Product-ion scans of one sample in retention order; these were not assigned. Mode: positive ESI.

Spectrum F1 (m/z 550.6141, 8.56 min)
<mz>87.0518 102.0995 125.0944 157.1055 191.8567 207.1290 279.2250 296.2586 298.3441 302.2086 308.9608 324.8225 331.2330 349.2433 349.2837 357.1966 379.7396 399.0317 415.0172 448.2906 511.4467 516.2762 517.4908 547.4321 547.4954 548.3465 548.4319</mz>
<intensity>23 23 28 27 64 24 36 40 100 46 37 34 24 31 34 41 29 24 24 23 23 24 27 38 28 47 46</intensity>

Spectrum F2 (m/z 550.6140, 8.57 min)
<mz>117.0878 151.1496 158.9665 166.1276 184.8899 190.9033 223.1736 228.2096 265.0203 280.2788 282.2910 289.1850 296.2607 296.3345 297.3318 298.3464 299.3442 342.7751 350.2598 384.2869 459.7809 512.1232 529.2712 538.2488 547.4972 548.4169 548.5197 548.5640</mz>
<intensity>15 15 16 17 35 20 21 25 26 18 15 17 16 14 18 100 25 20 15 20 23 26 21 19 16 22 17 16</intensity>

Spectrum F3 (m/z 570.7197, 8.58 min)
<mz>81.0308 99.0421 117.0864 174.0697 175.1317 184.8904 186.1231 193.1395 202.0189 229.1412 244.1705 247.0527 266.2517 283.1935 285.2431 287.0138 291.2169 300.2885 340.2583 352.8157 353.8039 439.2959 440.2963 524.4894 535.4315 568.5631 569.0686 570.7197</mz>
<intensity>7 6 7 5 8 8 9 5 7 6 8 5 4 4 5 5 5 6 6 6 8 7 5 6 7 9 5 100</intensity>

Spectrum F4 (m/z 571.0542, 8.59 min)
<mz>80.9475 81.0274 157.1019 184.8871 186.1266 215.1466 244.1692 245.0029 247.8284 255.1567 267.1780 281.0195 282.2759 284.8113 285.2423 295.2281 300.2910 302.2022 342.2196 351.2186 380.2471 402.9838 508.0936 550.3598 568.8690 571.0543</mz>
<intensity>4 3 4 3 6 7 4 3 4 4 5 3 7 4 3 3 4 3 4 3 4 3 3 3 3 100</intensity>

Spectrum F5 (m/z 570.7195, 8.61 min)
<mz>81.0297 117.0918 184.8883 206.8645 215.1441 247.8358 254.1358 267.1720 283.2896 285.2781 300.2852 325.2150 352.8125 360.7581 414.7852 473.8407 485.8598 495.8052 565.5268 567.3784 568.4086 568.5606 569.1105 570.7221</mz>
<intensity>7 9 4 3 9 3 2 3 3 3 4 3 2 3 2 4 4 2 4 2 2 7 3 100</intensity>

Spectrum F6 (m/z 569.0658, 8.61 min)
<mz>81.0305 97.1004 117.0922 129.0514 162.1110 186.1277 216.1409 234.1762 267.1703 273.1839 282.2769 285.7771 301.2932 330.2053 336.9162 343.2233 404.7528 409.2605 410.9288 421.2697 457.0721 504.6707 545.1431 558.2963 566.0638 566.5612</mz>
<intensity>41 49 68 41 41 40 44 44 49 49 100 51 57 49 49 44 48 51 54 46 51 71 38 46 40 54</intensity>

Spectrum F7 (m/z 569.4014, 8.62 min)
<mz>97.0665 148.0515 158.9611 184.8887 186.1212 200.9504 216.1448 226.9404 229.1491 233.9041 247.8260 250.0912 250.8625 282.2762 284.3023 286.9791 302.2021 305.8704 311.3245 326.3044 387.2336 547.1519 550.1688 565.4705 567.3582</mz>
<intensity>55 58 51 78 53 58 58 55 56 51 53 64 51 100 64 51 75 49 69 58 60 69 47 87 47</intensity>

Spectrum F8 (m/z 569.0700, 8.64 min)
<mz>134.0482 186.1206 191.0192 203.0536 215.1431 244.1673 248.1690 273.1441 282.2911 284.8231 310.3089 352.7985 371.2296 389.2533 400.7262 427.7990 432.8849 457.3223 544.8465 546.6962 547.3218 563.2999 564.8868</mz>
<intensity>38 69 43 45 42 82 38 38 46 73 100 45 47 39 45 42 39 41 38 45 61 39 38</intensity>

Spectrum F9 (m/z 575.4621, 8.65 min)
<mz>87.9714 175.1307 184.8911 232.0828 257.1744 257.9505 265.0669 271.0510 278.0317 293.1956 295.2243 321.2398 322.2379 346.7847 360.3330 361.0394 407.2718 482.7758 504.4412 506.4416 528.3072 554.9667 571.0526 572.0632 573.4327 573.5078 573.7046 575.4600</mz>
<intensity>5 8 6 6 6 5 5 7 6 6 5 9 8 6 7 7 5 8 5 6 6 6 5 9 6 8 7 100</intensity>

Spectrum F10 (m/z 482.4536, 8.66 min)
<mz>79.0509 122.0307 165.0587 184.8882 236.2383 237.2361 238.2430 239.2961 252.2652 253.2806 254.2438 257.9509 264.2673 265.2719 282.2796 311.0082 315.9095 352.7669 380.3540 409.2162 425.8055 434.4374 441.3033 446.2379 446.4394 464.4509 465.4108 465.4550</mz>
<intensity>5 6 6 6 28 7 5 5 7 11 11 4 100 21 10 5 5 5 5 5 5 6 6 5 13 67 5 14</intensity>

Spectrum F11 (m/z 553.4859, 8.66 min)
<mz>80.9494 81.0315 97.0977 117.0912 153.1252 157.1196 164.1598 165.1292 175.1331 190.9046 208.9251 214.1430 226.9648 233.1783 245.2226 263.2395 281.2409 284.8123 291.2276 298.3456 299.3480 384.7427 518.4547 547.8179 548.5013 550.6296 551.5219 551.6312</mz>
<intensity>5 3 4 10 4 4 3 5 4 5 4 4 3 4 5 8 3 3 6 12 5 6 4 3 5 100 4 49</intensity>

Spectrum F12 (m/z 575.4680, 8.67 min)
<mz>90.9746 104.0442 140.9620 168.0460 169.0262 203.0846 225.1061 227.0204 233.1095 241.9798 269.9918 271.0877 285.8262 293.2076 297.1059 321.2339 336.9326 344.8049 408.3259 504.4375 510.3102 571.7397 572.0576 573.3697 573.4509 573.5158 573.5994 575.4647</mz>
<intensity>15 8 16 15 7 8 8 8 7 8 8 12 8 12 9 18 9 10 9 13 8 9 17 18 44 11 8 100</intensity>

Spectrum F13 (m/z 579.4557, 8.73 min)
<mz>83.0310 101.0721 115.0743 117.0918 162.9054 165.9184 169.0303 184.8912 186.1236 190.9029 208.9084 215.1547 226.1708 257.2046 263.2391 264.2632 285.2325 295.8748 309.0240 321.2500 342.1055 355.8215 437.3586 509.2009 576.4623 577.3845 577.4634 579.4583</mz>
<intensity>7 6 7 8 18 8 10 12 10 9 9 9 9 10 12 13 8 7 10 9 7 7 7 9 14 8 18 100</intensity>

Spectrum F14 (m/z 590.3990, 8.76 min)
<mz>81.0322 117.0925 166.9690 186.1183 284.8102 293.0372 299.1085 303.2054 313.2035 342.2173 344.9028 371.2472 402.9486 406.7806 429.2856 531.4927 561.3953 577.6260 587.5469 588.3741 588.4238 588.4948 588.5533 590.4016</mz>
<intensity>8 12 2 5 3 2 2 2 4 3 3 3 3 2 3 3 2 2 78 5 3 3 48 100</intensity>

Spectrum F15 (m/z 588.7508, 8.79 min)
<mz>81.0292 117.0891 175.1324 184.8848 186.1270 224.1144 242.8486 244.1646 247.8270 267.1762 299.1399 300.1426 302.2068 352.7986 585.4622 585.9169</mz>
<intensity>58 85 100 65 47 33 37 64 40 40 49 45 47 31 53 63</intensity>

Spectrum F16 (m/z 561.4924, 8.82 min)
<mz>79.1057 80.9472 90.9749 108.9388 147.1150 158.9613 214.1391 219.0544 226.0693 281.2975 282.2799 283.2829 299.2416 299.3067 309.3318 310.3109 311.3137 320.9843 327.3393 344.7852 353.8078 438.8883 514.7014 520.2589 530.2786 559.3863 559.5170 559.8786</mz>
<intensity>3 3 5 4 3 6 4 3 4 6 100 13 4 19 34 92 23 4 16 5 4 4 4 3 4 15 16 4</intensity>

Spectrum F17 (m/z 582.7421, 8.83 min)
<mz>80.9492 81.0310 97.1017 117.0725 117.0908 171.1312 175.1322 186.1222 211.1248 212.8608 215.1408 228.8141 233.1739 247.8319 257.1297 263.2375 273.1866 281.2429 299.1414 300.1443 303.2133 313.1924 329.1969 380.2426 399.9329 429.2730 554.8687 561.3799</mz>
<intensity>41 49 27 20 100 20 28 32 19 22 30 20 26 27 20 37 41 27 75 19 30 39 30 35 22 22 30 32</intensity>

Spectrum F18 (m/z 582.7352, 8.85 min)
<mz>80.9454 81.0300 99.0757 117.0923 176.1373 179.1431 186.0358 186.1269 187.1445 196.9662 214.1323 242.8315 247.8340 248.1712 257.1453 264.0676 267.1537 279.2375 299.1353 302.2085 320.1844 331.7180 383.2704 389.2505 418.2858 437.2906 466.8097 544.3477</mz>
<intensity>29 93 53 50 38 24 27 71 26 24 23 26 50 26 29 26 25 23 100 28 26 25 23 23 24 30 24 35</intensity>

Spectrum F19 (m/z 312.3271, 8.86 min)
<mz>111.1179 113.1310 149.0575 158.0956 164.1131 221.1084 243.1371 255.1564 270.2781 279.2294 288.2831 295.2074 309.1450 310.3084 312.3239</mz>
<intensity>9 6 11 7 4 5 5 4 9 5 5 5 6 5 100</intensity>

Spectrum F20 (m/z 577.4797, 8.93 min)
<mz>87.0391 117.0903 184.8863 224.9832 235.1239 238.9059 240.8890 249.1188 274.2310 284.8546 294.2234 295.2231 316.8671 321.2503 323.2589 342.7812 354.0647 371.9859 387.3280 433.2177 551.7108 574.4517 574.5003 575.3080 575.4113 575.4657 575.4873 577.4788</mz>
<intensity>3 3 3 3 3 3 3 3 3 3 3 5 3 5 5 4 3 3 3 3 3 3 3 3 9 12 13 100</intensity>

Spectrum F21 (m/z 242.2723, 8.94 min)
<mz>85.1010 95.0664 107.9678 160.0750 199.0976 217.0051</mz>
<intensity>100 58 90 97 74 71</intensity>

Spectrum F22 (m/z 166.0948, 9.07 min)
<mz>84.0435 124.0865 125.0761 138.0510 148.0879 149.0593 151.0119 164.1454 166.0981</mz>
<intensity>3 100 16 5 5 4 4 3 84</intensity>

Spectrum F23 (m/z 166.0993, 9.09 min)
<mz>81.0592 83.0574 109.0009 120.0828 123.0905 124.0875 125.0826 138.0636 147.0790 148.0856 149.0774 151.0151 151.0910 166.0974</mz>
<intensity>2 2 2 4 3 47 12 3 2 8 5 3 2 100</intensity>

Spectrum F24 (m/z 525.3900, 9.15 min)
<mz>82.8708 82.9427 89.0597 101.0722 155.1115 184.8873 190.9017 191.9015 208.9083 216.9238 226.9131 226.9537 245.1498 246.1401 255.9725 296.8782 315.2948 325.2155 326.2148 329.1083 329.9117 357.1205 479.0885 501.8248 522.5417 522.6014 523.5967 525.3934</mz>
<intensity>12 9 14 8 9 10 100 28 16 13 9 8 39 9 7 9 7 33 21 8 8 7 10 14 12 78 11 85</intensity>

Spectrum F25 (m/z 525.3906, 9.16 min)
<mz>81.0663 182.0799 184.8850 190.9000 191.9045 202.9551 208.9150 210.0654 225.0309 265.0611 296.3295 298.3497 321.1730 324.2343 325.2121 346.7849 357.8594 359.0724 382.3583 388.8456 396.8417 404.8405 509.4041 521.4160 522.5990 523.2879 523.6061 525.3943</mz>
<intensity>10 7 16 100 17 7 39 9 7 7 7 10 7 6 28 7 7 8 7 7 6 7 18 8 59 12 76 77</intensity>

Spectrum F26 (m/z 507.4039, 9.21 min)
<mz>80.9515 109.1028 123.0404 181.0750 216.9242 224.2326 236.2074 236.2363 237.2411 252.2671 254.2453 264.2693 265.2498 265.2767 268.7924 282.2781 283.2584 283.2854 337.1524 371.2083 414.7750 474.4753 491.4393 492.4783 493.4691 504.2875 505.3341 507.4023</mz>
<intensity>11 6 5 5 5 9 6 74 14 13 12 100 5 6 4 22 4 6 6 5 4 13 6 63 7 9 13 32</intensity>

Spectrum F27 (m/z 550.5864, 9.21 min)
<mz>121.0339 133.0845 158.9626 184.8966 190.8944 209.0766 212.0978 214.9899 216.9190 234.9312 243.0936 243.9456 250.9486 282.2803 296.3297 298.2476 298.3472 319.2410 320.1856 345.7724 351.0746 370.9554 447.1829 504.8911 532.0616 539.9373 547.3712 548.7797</mz>
<intensity>17 26 19 10 8 12 14 10 9 11 9 10 12 9 36 10 100 10 12 9 14 8 13 10 12 15 9 9</intensity>

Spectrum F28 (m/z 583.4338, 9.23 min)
<mz>80.9493 87.0432 148.0515 162.9176 171.0882 180.1027 184.8915 190.8985 250.8822 257.2149 264.2660 280.8944 282.2839 294.1798 299.1379 313.2592 313.3126 354.0193 372.1655 467.9265 499.9863 513.3915 525.3691 566.4871 568.5080 579.9037 581.4121 583.4365</mz>
<intensity>7 6 7 6 7 7 7 12 6 8 20 7 9 7 10 8 7 8 8 7 7 11 6 8 29 7 7 100</intensity>

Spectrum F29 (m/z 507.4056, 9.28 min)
<mz>108.0482 127.0819 150.9733 169.0313 190.9119 195.9693 237.2399 270.9765 277.1383 279.2299 282.2807 284.8198 335.8343 336.0875 339.1362 341.1947 352.7822 369.2302 369.2783 399.2290 411.2511 443.2389 458.9604 462.4958 505.3326 505.4347 505.6967 507.4066</mz>
<intensity>6 8 6 6 5 6 6 7 6 11 6 12 5 6 6 5 5 5 6 6 8 6 5 6 22 8 5 100</intensity>

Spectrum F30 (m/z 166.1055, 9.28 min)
<mz>82.0246 98.1013 109.0747 120.0809 124.0871 125.0673 125.0933 127.0120 148.0797</mz>
<intensity>3 7 3 5 100 8 6 6 5</intensity>

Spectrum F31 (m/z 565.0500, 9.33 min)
<mz>90.9744 158.9189 158.9664 226.9490 252.2670 253.2540 264.2678 265.2718 266.2788 282.2767 283.2785 284.2406 284.8180 310.3130 342.7733 352.7991 429.0649 430.9276 514.5010 526.5009 544.5097 545.4593 545.5195 546.5164 562.2689 562.3362 563.3313 565.0472</mz>
<intensity>10 3 16 20 14 4 100 25 8 35 5 4 3 4 5 5 4 3 7 24 50 4 34 4 4 6 4 29</intensity>

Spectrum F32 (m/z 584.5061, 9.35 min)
<mz>80.9484 141.1253 149.1299 153.1291 158.9935 177.1689 181.0885 184.8904 247.2416 265.2310 265.2566 281.2541 283.2673 284.2596 299.2584 300.2673 417.8688 449.3935 530.5073 549.2087 568.9715 581.3542 581.4543 582.3684 582.4529 582.7739 582.8688 584.5035</mz>
<intensity>9 22 14 15 8 9 8 12 23 11 29 15 40 14 40 23 9 9 15 10 9 11 38 41 21 9 21 100</intensity>

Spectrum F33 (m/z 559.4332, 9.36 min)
<mz>90.9766 115.0819 158.9751 168.0405 181.1211 221.2335 242.1595 252.2683 264.0720 264.2728 265.2703 279.2366 282.2838 283.2823 285.8111 298.2708 300.2980 301.2885 392.2843 488.9900 515.3213 516.6526 538.5128 539.5283 544.5161 556.5292 557.5352 559.4316</mz>
<intensity>9 5 3 4 3 4 5 5 4 12 9 3 13 8 3 4 3 3 3 3 4 3 20 4 18 28 8 100</intensity>

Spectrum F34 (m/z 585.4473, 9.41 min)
<mz>80.9456 101.0706 137.0599 162.9917 226.9516 235.9681 265.2515 283.2709 284.2647 315.1960 351.3376 353.1032 447.1251 451.1760 486.1361 529.5013 543.3375 545.0073 547.5068 560.6255 582.3568 582.5312 582.8214 583.1906 583.2231 583.4175 583.8852 585.4492</mz>
<intensity>45 29 32 21 32 19 73 66 60 22 24 26 19 23 23 34 21 24 21 20 37 40 25 19 30 23 21 100</intensity>

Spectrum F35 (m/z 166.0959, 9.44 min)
<mz>84.0439 107.0376 107.0615 123.0803 124.0868 124.1188 125.0768 132.0363 148.0855 149.0822 149.1086 150.0688 166.0990</mz>
<intensity>3 3 3 4 100 4 4 6 9 2 3 3 69</intensity>

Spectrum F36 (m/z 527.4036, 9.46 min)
<mz>82.9450 90.9778 120.0819 121.1037 184.8940 185.1491 192.8992 195.0896 205.1216 208.9120 245.1504 250.2518 251.2579 253.2637 264.2684 283.1168 299.1992 327.2243 391.2045 430.9146 461.0370 467.2310 486.9780 506.4435 506.4979 507.4833 511.2947 527.4037</mz>
<intensity>4 6 5 4 4 4 4 6 5 7 20 12 4 4 6 5 7 45 5 4 5 5 4 4 19 9 4 100</intensity>

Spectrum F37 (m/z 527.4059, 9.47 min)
<mz>146.9118 158.9560 162.9051 164.9173 238.2467 244.1712 245.1475 247.1560 250.2528 251.2604 264.2701 272.0182 283.2804 310.0711 327.2278 328.2332 329.2320 379.3224 397.2668 435.2019 455.2073 489.4868 506.5106 510.5079 523.8948 524.3198 524.5163 527.4040</mz>
<intensity>8 4 6 4 4 4 31 3 17 10 7 3 4 5 28 5 4 4 3 4 4 5 10 3 3 4 4 100</intensity>

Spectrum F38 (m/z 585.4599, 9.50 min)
<mz>80.9534 95.0886 97.0626 105.0699 111.1162 117.0741 135.1167 151.0705 157.0463 161.1336 165.1159 165.1642 167.1449 179.1358 218.8757 222.7806 228.8205 245.2318 263.2368 305.2444 363.2941 370.9926 527.4224 559.3620 565.5790 580.4467 582.8868 583.3710</mz>
<intensity>42 53 35 35 45 50 44 38 41 35 44 36 67 41 35 42 61 62 53 100 55 41 53 53 56 44 41 73</intensity>

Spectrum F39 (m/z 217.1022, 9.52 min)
<mz>80.9467 90.9751 146.0950 175.0726 178.0994 215.1259 217.1051</mz>
<intensity>12 14 5 7 7 5 100</intensity>

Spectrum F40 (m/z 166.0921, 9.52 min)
<mz>83.0582 84.0399 85.0389 97.0760 107.0499 108.0403 120.0826 121.0753 123.0754 124.0632 124.0874 125.0824 125.9664 126.0884 147.0831 148.0844 149.0837</mz>
<intensity>7 4 3 3 6 3 5 4 4 5 100 6 2 3 4 4 9</intensity>

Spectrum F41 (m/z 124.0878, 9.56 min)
<mz>83.0587 106.0672 124.0866</mz>
<intensity>1 1 100</intensity>

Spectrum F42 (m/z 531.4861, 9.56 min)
<mz>90.9763 121.1037 123.0429 125.1379 140.0638 158.9652 169.0857 191.0181 226.9534 228.1056 243.9518 247.1681 256.9587 301.8987 337.0986 350.8788 380.1837 408.9411 412.2334 463.0657 465.2367 477.3110 487.3731 488.8791 491.2537 521.7434 529.3790 531.4858</mz>
<intensity>10 4 3 2 2 6 2 3 14 2 2 2 3 2 2 2 2 3 2 2 2 2 2 2 2 3 2 100</intensity>

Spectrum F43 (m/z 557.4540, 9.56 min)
<mz>80.9442 90.9784 173.0777 193.0907 203.1367 218.8969 227.0889 236.1265 254.2658 286.9848 293.0900 342.9920 353.1093 385.7590 407.2631 417.2090 420.7916 469.3135 495.2268 515.3536 539.5264 553.3585 554.3603 554.5267 554.8735 555.2407 555.3733 557.4620</mz>
<intensity>9 20 10 13 9 9 10 9 9 10 10 11 13 12 9 11 20 9 9 10 14 17 12 10 13 9 20 100</intensity>

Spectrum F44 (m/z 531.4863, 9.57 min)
<mz>89.0604 90.9795 165.1660 197.1857 211.1732 226.9513 249.9676 261.1338 261.1837 269.1327 279.8491 299.1530 300.8568 327.1798 330.1406 363.1339 417.3095 437.2582 453.3176 471.3159 495.2989 511.3241 512.1198 514.5255 516.4807 528.9844 529.4448 531.4863</mz>
<intensity>1 1 1 1 1 6 1 1 1 1 1 1 2 1 1 1 1 1 1 1 1 1 1 1 1 1 2 100</intensity>

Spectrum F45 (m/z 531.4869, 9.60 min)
<mz>90.9758 158.9657 159.9675 176.0366 181.0824 184.8906 184.9879 197.1558 208.8876 218.8757 221.7673 226.9509 227.9440 231.0626 233.0247 234.9304 284.3001 284.8160 284.9147 302.0721 347.9839 362.9215 386.9725 399.1260 461.2160 466.9889 529.4261 531.4870</mz>
<intensity>2 7 1 2 1 1 2 1 1 1 2 19 2 2 2 1 2 1 1 2 2 2 1 2 2 1 2 100</intensity>

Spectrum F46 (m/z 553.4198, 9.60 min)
<mz>158.9670 216.9224 226.9493 273.1796 274.1882 298.3471 325.2133 381.9623 550.5375 550.6292 550.9679 551.6306 553.4183</mz>
<intensity>2 3 3 3 4 11 11 2 3 100 3 56 17</intensity>

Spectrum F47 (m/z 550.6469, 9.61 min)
<mz>86.9843 99.1155 117.0889 122.0713 158.9636 170.9724 216.9144 243.9497 283.2956 293.1413 296.3306 298.2968 298.3475 299.3592 311.0604 315.3103 325.2061 326.8832 327.2263 347.2426 385.2310 434.0091 439.9488 457.7963 524.9113 535.5051 547.3024 547.8848</mz>
<intensity>13 12 10 11 26 13 17 21 13 24 18 20 100 48 14 20 64 10 10 11 11 13 15 12 11 14 12 14</intensity>

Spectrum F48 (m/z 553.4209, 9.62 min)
<mz>273.1780 298.3489 325.2129 326.2064 550.5684 550.6301 551.5469 551.6328 553.4180</mz>
<intensity>5 4 7 2 6 100 3 45 27</intensity>

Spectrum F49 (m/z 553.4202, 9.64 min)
<mz>266.2850 272.2587 298.3468 299.3398 325.2097 538.5259 550.4495 550.6292 551.6337 553.4218</mz>
<intensity>3 2 11 2 4 3 2 100 44 3</intensity>

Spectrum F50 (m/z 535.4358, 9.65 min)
<mz>87.9752 92.9491 99.1189 158.9632 190.0139 200.9511 203.0017 216.9272 226.9479 243.1192 282.2916 284.3314 288.9599 298.9807 336.8720 365.2346 368.8766 369.1631 371.1669 415.2867 520.5097 532.3799 532.4882 533.2470 533.2784 533.3355 533.4398 535.4343</mz>
<intensity>10 7 10 8 6 7 7 9 14 7 14 7 9 6 8 11 7 12 9 7 19 7 25 12 7 20 11 100</intensity>

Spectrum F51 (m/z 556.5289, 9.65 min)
<mz>85.0668 87.0459 106.9499 156.9477 184.1307 216.9174 226.9466 255.0183 266.2875 267.2835 267.3041 284.2911 285.2918 333.3568 345.1504 352.9137 353.0163 374.1256 457.2019 489.8860 538.5312 539.5194 540.5223 553.3555 553.4236 553.8514 554.3430 556.5338</mz>
<intensity>11 17 10 8 12 13 17 9 43 10 9 34 24 9 10 12 9 10 9 9 59 37 11 31 15 20 12 100</intensity>

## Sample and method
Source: Homo sapiens
Acquired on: impact
Preparation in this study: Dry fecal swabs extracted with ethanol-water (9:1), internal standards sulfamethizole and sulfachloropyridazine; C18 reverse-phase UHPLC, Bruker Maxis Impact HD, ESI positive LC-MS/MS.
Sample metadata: method: C18 reverse phase, ESI positive, Maxis Impact HD; clinical group: healthy; time: day 0; extract: ethanol-water (9:1); material: feces
Study: Malawi Legume Study
Keywords: Stool, metabolomics
Accession: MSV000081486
